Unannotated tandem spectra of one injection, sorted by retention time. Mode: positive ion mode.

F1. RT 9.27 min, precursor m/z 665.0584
663.524 41
663.477 53
662.592 47
662.502 47
662.464 43
656.997 35
656.493 57
655.996 100
495.261 35
365.132 48
337.101 37
301.216 32
269.245 40
121.102 48

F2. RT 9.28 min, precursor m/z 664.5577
662.573 65
661.493 58
658.471 77
657.002 61
656.502 79
655.997 100
583.450 61
407.317 61
327.269 56
269.250 58
233.171 63
231.198 70
175.133 82
173.152 56

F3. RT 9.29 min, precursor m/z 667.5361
666.011 26
665.514 43
665.163 7
665.010 67
664.509 100
656.492 10
655.995 14
548.060 6
432.296 7
418.273 7
353.079 7
299.744 7
233.178 10
231.193 6

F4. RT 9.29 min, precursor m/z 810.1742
807.691 84
499.339 66
488.334 35
365.135 100
338.108 34
337.105 47
331.346 32
331.201 31
270.723 32
199.171 37
174.157 35
173.151 53
141.160 32
115.112 62

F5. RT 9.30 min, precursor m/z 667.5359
666.015 17
665.514 45
665.011 100
664.509 88
658.978 6
657.001 12
656.501 15
655.996 17
405.315 6
298.742 6
233.175 11
173.154 15
117.089 6
115.111 9

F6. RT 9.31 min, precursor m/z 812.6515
811.111 39
810.612 57
810.112 100
809.680 20
809.615 46
500.350 25
499.339 61
365.136 29
337.105 41
226.958 12
173.155 30
117.092 14
115.113 22
115.074 16

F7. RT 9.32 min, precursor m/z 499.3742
497.397 68
483.417 88
478.433 76
451.366 88
429.327 92
243.127 100
203.071 80
190.899 76
176.028 92
158.967 92
155.135 80
125.054 76

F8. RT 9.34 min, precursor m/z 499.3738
497.547 51
496.392 64
452.371 76
405.001 56
365.132 100
345.908 93
344.895 60
299.273 49
235.203 64
234.082 49
233.085 58
171.140 49
134.090 49
107.966 58

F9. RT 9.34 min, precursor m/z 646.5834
644.442 11
365.143 11
337.105 100
309.267 14
297.279 11
291.220 22
255.230 35
201.143 10
173.162 10
158.969 11
151.097 11
141.114 15
112.088 12
107.084 10

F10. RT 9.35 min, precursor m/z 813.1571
811.634 22
811.122 31
810.618 100
810.111 66
809.610 58
499.337 47
429.285 15
365.133 14
337.103 12
233.175 13
175.130 17
173.151 16
117.089 20
115.113 23

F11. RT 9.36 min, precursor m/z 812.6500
811.115 14
810.619 37
810.117 100
809.618 59
500.338 15
499.342 47
365.131 13
339.122 7
337.103 15
284.270 8
283.258 8
233.177 9
173.154 18
115.111 16

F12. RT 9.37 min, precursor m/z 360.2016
164.078 20
163.076 100
106.037 9
105.034 35

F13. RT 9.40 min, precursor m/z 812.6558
811.121 25
810.615 61
810.111 100
809.612 68
808.680 11
717.491 8
385.272 8
365.136 58
284.269 10
283.264 8
231.193 7
175.134 9
173.153 43
115.112 10

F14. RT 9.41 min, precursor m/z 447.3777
433.208 8
401.232 6
365.133 11
307.190 9
281.143 8
277.932 7
192.947 15
169.036 7
168.042 6
167.033 40
150.028 9
149.024 100
121.030 16
107.969 7

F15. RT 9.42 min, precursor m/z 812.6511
811.115 16
810.616 71
810.112 100
809.609 75
808.683 8
803.584 10
366.136 14
365.135 87
289.236 9
283.259 8
233.169 17
173.153 19
117.090 8
115.110 29

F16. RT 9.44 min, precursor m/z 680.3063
367.142 5
366.139 26
365.136 100
338.107 9
337.105 55

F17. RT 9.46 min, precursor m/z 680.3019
366.138 29
365.136 100
338.107 14
337.106 40

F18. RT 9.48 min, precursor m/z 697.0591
695.528 28
695.044 38
694.999 24
694.595 39
694.526 64
694.029 100
693.608 36
693.534 95
688.482 21
686.021 19
381.105 33
255.233 22
216.843 15
173.153 23

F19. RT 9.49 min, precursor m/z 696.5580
695.031 12
694.531 37
694.205 10
694.033 66
693.530 100
692.610 11
688.005 15
685.516 14
381.114 16
353.077 10
309.272 8
256.234 13
255.235 11
173.155 9

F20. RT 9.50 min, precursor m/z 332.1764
183.131 4
150.066 15
149.060 100
105.033 34

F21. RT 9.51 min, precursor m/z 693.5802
687.996 22
685.519 24
685.010 36
381.106 25
353.076 19
256.238 32
255.230 100
233.176 23
231.196 24
176.131 24
175.133 32
173.154 90
115.111 28
98.106 19

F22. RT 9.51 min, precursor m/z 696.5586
695.038 19
694.534 36
694.033 84
693.858 9
693.533 100
686.015 7
685.515 10
685.021 15
365.138 12
255.232 8
214.152 8
173.155 24
117.092 7
115.115 8

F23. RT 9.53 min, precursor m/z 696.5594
695.035 28
694.533 47
694.032 99
693.528 100
692.604 6
688.002 5
686.011 5
685.517 5
685.019 11
381.107 5
255.229 10
173.154 19
117.091 6
115.113 9

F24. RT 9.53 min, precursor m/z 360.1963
164.079 15
163.076 100
105.033 29

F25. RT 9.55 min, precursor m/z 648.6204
646.480 5
365.139 5
338.108 26
337.103 100
320.748 4
309.282 6
256.239 4
255.231 13

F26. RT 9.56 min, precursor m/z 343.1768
341.256 8
341.125 5
164.079 16
163.076 100
152.911 4
143.106 4
135.085 5
133.088 4
129.057 4
127.110 5
123.938 6
107.964 5
106.039 4
105.034 27

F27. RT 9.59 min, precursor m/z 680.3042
366.139 27
365.135 100
338.108 17
337.105 49

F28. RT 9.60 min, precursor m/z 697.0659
695.531 15
695.030 26
694.600 7
694.535 42
694.030 100
693.614 15
693.531 56
685.516 12
381.108 7
328.255 7
175.136 10
174.156 9
173.154 16
115.112 17

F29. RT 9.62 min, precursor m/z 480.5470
465.370 40
315.287 66
283.172 42
256.266 69
227.206 36
203.876 36
177.111 31
176.065 37
158.146 31
141.113 100
133.082 33
127.077 43
102.097 33
98.071 40

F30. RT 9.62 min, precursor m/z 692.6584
686.025 9
685.516 12
685.020 22
289.238 8
281.246 9
256.236 27
255.233 100
233.180 13
231.193 11
175.135 12
173.154 20
117.090 13
115.112 17
115.073 10

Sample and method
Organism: Homo sapiens
Instrument: maXis
This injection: material: skin swab
Dataset: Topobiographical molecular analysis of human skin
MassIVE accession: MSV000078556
